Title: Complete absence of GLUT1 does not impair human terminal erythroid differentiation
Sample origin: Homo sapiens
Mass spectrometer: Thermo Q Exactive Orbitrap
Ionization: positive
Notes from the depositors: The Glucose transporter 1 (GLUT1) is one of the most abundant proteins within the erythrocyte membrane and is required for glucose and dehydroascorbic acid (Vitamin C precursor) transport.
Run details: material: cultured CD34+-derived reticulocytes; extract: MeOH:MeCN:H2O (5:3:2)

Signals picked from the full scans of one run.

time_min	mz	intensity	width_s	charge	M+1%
4.47	141.0851	1.9e4	8	-	-
4.47	331.2840	1.4e4	3	-	-
4.47	684.2021	1.3e4	5	-	-
4.48	197.1032	1.4e4	4	-	-
4.48	110.0717	1.1e4	5	-	-
4.49	109.0764	1.3e4	12	-	-
4.51	103.0871	8.6e3	3	-	-
4.51	96.0562	1.1e4	7	-	-
4.51	117.9700	9.4e3	3	-	-
4.54	83.0499	9.9e3	14	-	-
4.54	79.0550	9.5e3	4	-	-
4.55	289.2010	1.1e4	26	-	-
4.55	324.2166	8.6e3	4	-	-
4.56	269.2836	1.3e4	14	-	-
4.56	429.0884	1.1e4	9	-	-
4.56	135.9256	1.1e4	12	-	-
4.57	163.0753	9.5e3	9	-	-
4.58	151.1480	8.8e3	6	-	-
4.58	147.0762	8.8e3	2	-	-
4.58	201.0082	8.4e3	3	-	-
4.58	115.0506	8.0e3	6	-	-
4.59	197.1034	1.1e4	2	-	-
4.59	183.1378	9.0e3	3	-	-
4.59	538.1630	1.0e4	11	-	-
4.60	239.2368	1.3e4	22	-	-
4.60	91.0573	1.0e4	2	-	-
4.60	119.0858	9.4e3	6	-	-
4.61	87.5064	3.1e4	18	-	-
4.61	187.1341	1.3e4	15	-	-
4.61	275.8885	9.7e3	4	-	-
4.62	372.5446	1.9e4	24	-	-
4.62	162.9673	1.2e4	17	-	-
4.62	135.0806	9.3e3	3	-	-
4.62	464.1298	9.2e3	3	-	-
4.62	188.9785	9.0e3	5	-	-
4.63	115.9644	1.7e5	9	-	-
4.63	119.9753	1.1e4	24	-	-
4.63	151.0418	1.0e4	6	-	-
4.63	704.2113	9.0e3	7	-	-
4.64	117.9700	8.8e3	6	-	-
4.64	107.0496	1.0e4	10	-	-
4.64	341.0031	8.7e3	3	-	-
4.65	103.0507	1.0e4	16	-	-
4.66	115.0393	8.4e3	7	-	-
4.67	128.1071	9.8e3	8	-	-
4.67	137.0596	9.3e3	7	-	-
4.67	183.1379	8.8e3	5	-	-
4.68	88.1128	1.3e4	11	-	-
4.69	79.0551	1.1e4	5	-	-
4.69	117.0913	1.1e4	16	-	-
4.69	596.1368	9.1e3	4	-	-
4.69	313.2733	9.0e3	9	-	-
4.69	197.1536	8.8e3	9	-	-
4.69	213.1596	7.8e3	10	-	-
4.71	380.2556	1.1e4	10	-	-
4.71	429.0883	1.1e4	5	-	-
4.71	555.1760	9.6e3	3	-	-
4.71	130.0171	9.6e3	6	-	-
4.71	272.9020	8.7e3	4	-	-
4.71	538.1631	7.8e3	3	-	-
4.72	155.0703	9.3e3	15	-	-
4.73	177.0645	1.0e4	5	-	-
4.73	135.0807	9.0e3	9	-	-
4.74	103.0395	1.0e4	13	-	-
4.74	684.2024	9.1e3	6	-	-
4.75	182.1175	1.1e4	9	-	-
4.75	210.9327	9.7e3	5	-	-
4.75	207.9852	8.5e3	5	-	-
4.75	103.0871	8.2e3	9	-	-
4.75	131.0703	8.3e3	6	-	-
4.76	97.0290	9.5e3	3	-	-
4.76	146.0811	9.4e3	6	-	-
4.76	90.9039	8.9e3	7	-	-
4.76	464.1305	8.0e3	5	-	-
4.77	97.0100	1.5e4	11	-	-
4.77	101.0120	1.1e4	6	-	-
4.77	152.0706	8.4e3	8	-	-
4.79	109.0228	1.2e4	4	-	-
4.79	74.0690	1.0e4	20	-	-
4.80	207.0324	7.6e3	5	-	-
4.81	129.9586	9.5e3	3	-	-
4.81	139.0502	8.9e3	13	-	-
4.81	213.1485	7.6e3	5	-	-
4.81	70.0741	7.6e3	6	-	-
4.82	149.9528	1.2e4	16	-	-
4.82	151.0418	8.2e3	9	-	-
4.83	101.0120	1.1e4	9	-	-
4.83	117.0913	9.6e3	5	-	-
4.83	254.0835	8.6e3	9	-	-
4.84	129.0523	8.6e3	10	-	-
4.85	115.0393	7.9e3	5	-	-
4.85	210.9327	7.8e3	10	-	-
4.86	115.9644	1.5e5	7	-	-
4.86	759.2216	1.0e4	15	-	-
4.86	183.1379	9.1e3	5	-	-
4.86	140.9662	8.8e3	3	-	-
4.86	450.0181	8.5e3	4	-	-
4.86	313.2734	8.1e3	5	-	-
4.87	217.0658	1.1e4	12	-	-
4.87	156.9907	1.0e4	6	-	-
